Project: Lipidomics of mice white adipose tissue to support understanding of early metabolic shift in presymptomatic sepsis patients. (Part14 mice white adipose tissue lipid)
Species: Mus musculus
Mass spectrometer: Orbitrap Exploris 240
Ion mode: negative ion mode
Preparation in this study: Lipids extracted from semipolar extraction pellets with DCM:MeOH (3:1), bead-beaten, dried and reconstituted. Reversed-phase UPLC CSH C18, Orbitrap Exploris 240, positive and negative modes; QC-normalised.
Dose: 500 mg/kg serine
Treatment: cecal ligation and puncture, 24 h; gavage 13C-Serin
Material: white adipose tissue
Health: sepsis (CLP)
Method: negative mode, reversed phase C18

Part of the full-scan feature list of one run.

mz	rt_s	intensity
816.070	224	4.7e5
832.093	224	4.6e5
813.101	224	4.3e5
806.043	224	3.8e5
886.053	224	3.3e5
1427.259	225	4.8e5
827.061	225	3.6e5
896.081	225	3.4e5
521.082	225	3.2e5
845.058	225	2.9e5
825.062	225	2.8e5
771.146	225	2.5e5
373.045	225	2.3e5
1437.315	226	1.2e6
298.047	226	1.0e6
746.167	226	9.9e5
754.178	226	7.7e5
203.074	226	5.7e5
763.157	226	5.1e5
845.013	226	4.4e5
749.166	226	4.4e5
880.077	226	3.9e5
227.492	226	3.8e5
391.091	226	3.8e5
731.067	226	3.8e5
773.068	226	3.6e5
1419.271	226	3.6e5
849.123	226	3.1e5
775.067	226	2.9e5
843.061	226	2.4e5
638.833	226	2.1e5
299.044	226	9.0e5
709.169	226	7.2e5
507.122	226	5.3e5
445.084	226	4.8e5
867.128	226	4.8e5
841.173	226	4.5e5
433.102	226	4.4e5
317.072	226	3.8e5
807.043	226	3.3e5
508.122	226	2.9e5
434.871	226	2.7e5
797.165	226	2.6e5
776.067	226	2.5e5
248.900	226	1.8e5
357.014	227	8.7e5
448.064	227	8.2e5
783.097	227	6.3e5
449.062	227	4.5e5
201.071	227	3.8e5
824.061	227	3.7e5
431.104	227	3.5e5
774.069	227	3.4e5
857.055	227	2.9e5
826.059	227	2.4e5
227.496	227	2.4e5
447.082	227	2.4e5
831.094	228	1.2e6
878.076	228	4.8e5
855.055	228	2.4e5
669.120	228	1.1e6
645.130	228	6.4e5
443.247	228	5.5e5
871.047	228	2.9e5
817.072	228	2.9e5
570.846	228	2.0e5
881.076	228	1.6e5
1347.245	229	4.0e5
1384.220	229	1.7e5
842.070	229	1.6e5
725.121	229	1.2e6
754.076	229	1.1e6
846.011	229	9.3e5
814.031	229	8.1e5
734.018	229	7.3e5
844.013	229	6.5e5
738.014	229	3.8e5
849.009	229	3.3e5
568.112	229	2.7e5
1346.244	229	2.7e5
854.047	229	1.5e5
853.050	229	1.4e5
578.141	230	3.5e5
559.216	230	2.0e5
341.049	232	2.0e5
755.115	234	1.1e6
721.127	234	4.9e5
748.146	234	3.4e5
505.051	234	1.5e5
804.014	235	2.8e5
446.102	235	2.3e5
793.985	235	1.9e5
256.955	237	3.7e5
493.242	237	2.3e5
261.892	237	2.0e5
783.113	238	4.0e5
839.990	238	3.6e5
850.017	238	3.1e5
502.137	238	1.7e5
831.094	239	5.1e5
210.950	239	4.1e5
299.002	239	1.9e5
209.834	239	1.4e5
593.159	240	1.9e5
590.210	241	8.5e5
574.147	241	5.3e5
944.494	241	2.7e5
571.285	241	2.2e5
584.177	241	2.0e5
954.522	241	1.7e5
229.874	241	1.5e5
818.447	242	5.4e5
387.097	242	4.1e5
828.475	242	1.6e5
729.177	243	1.3e6
731.176	243	7.5e5
383.189	243	4.6e5
743.139	243	4.1e5
447.065	243	3.0e5
339.200	243	3.0e5
373.045	243	2.5e5
225.897	243	2.4e5
384.196	243	2.4e5
495.221	243	2.0e5
203.082	243	1.6e5
666.453	243	1.4e5
454.134	243	1.2e6
667.141	243	8.8e5
448.099	243	7.5e5
849.111	243	5.8e5
221.889	243	4.4e5
474.192	243	3.9e5
283.264	243	3.5e5
412.192	243	3.4e5
445.238	243	3.4e5
402.163	243	3.4e5
744.139	243	3.3e5
221.025	243	3.0e5
692.400	243	2.7e5
231.917	243	2.3e5
478.215	243	1.9e5
365.884	243	1.8e5
702.429	243	1.7e5
491.359	243	1.7e5
712.457	243	1.5e5
523.061	243	1.5e5
668.141	244	6.3e5
821.116	244	5.8e5
468.186	244	5.4e5
235.926	244	4.3e5
504.116	244	3.8e5
464.163	244	3.6e5
219.892	244	3.6e5
421.226	244	3.2e5
229.920	244	3.2e5
297.153	244	2.6e5
650.458	244	2.1e5
683.504	244	2.0e5
604.150	244	1.5e5
294.885	244	1.5e5
458.128	244	1.5e5
685.151	245	1.0e6
721.126	245	8.3e5
748.146	245	5.2e5
239.949	245	2.5e5
442.110	245	1.5e5
784.068	245	4.7e5
774.039	245	2.7e5
755.114	245	1.9e5
731.154	246	9.8e5
645.130	246	2.0e5
947.182	247	2.0e5
521.082	248	1.0e6
480.150	248	7.4e5
593.122	248	7.0e5
461.116	248	5.9e5
445.085	248	5.4e5
474.115	248	5.3e5
828.095	248	5.1e5
309.280	248	3.9e5
494.202	248	3.0e5
438.208	248	2.8e5
471.254	248	2.6e5
530.132	248	2.5e5
409.205	248	2.3e5
507.121	248	2.2e5
490.179	248	2.1e5
500.208	248	2.1e5
521.236	248	2.1e5
299.027	248	1.9e5
744.432	248	1.6e5
428.179	248	1.6e5
357.014	248	1.5e5
1082.347	248	1.5e5
510.197	249	8.5e5
719.149	249	6.3e5
224.027	249	5.9e5
298.047	249	5.9e5
371.066	249	5.7e5
225.025	249	4.7e5
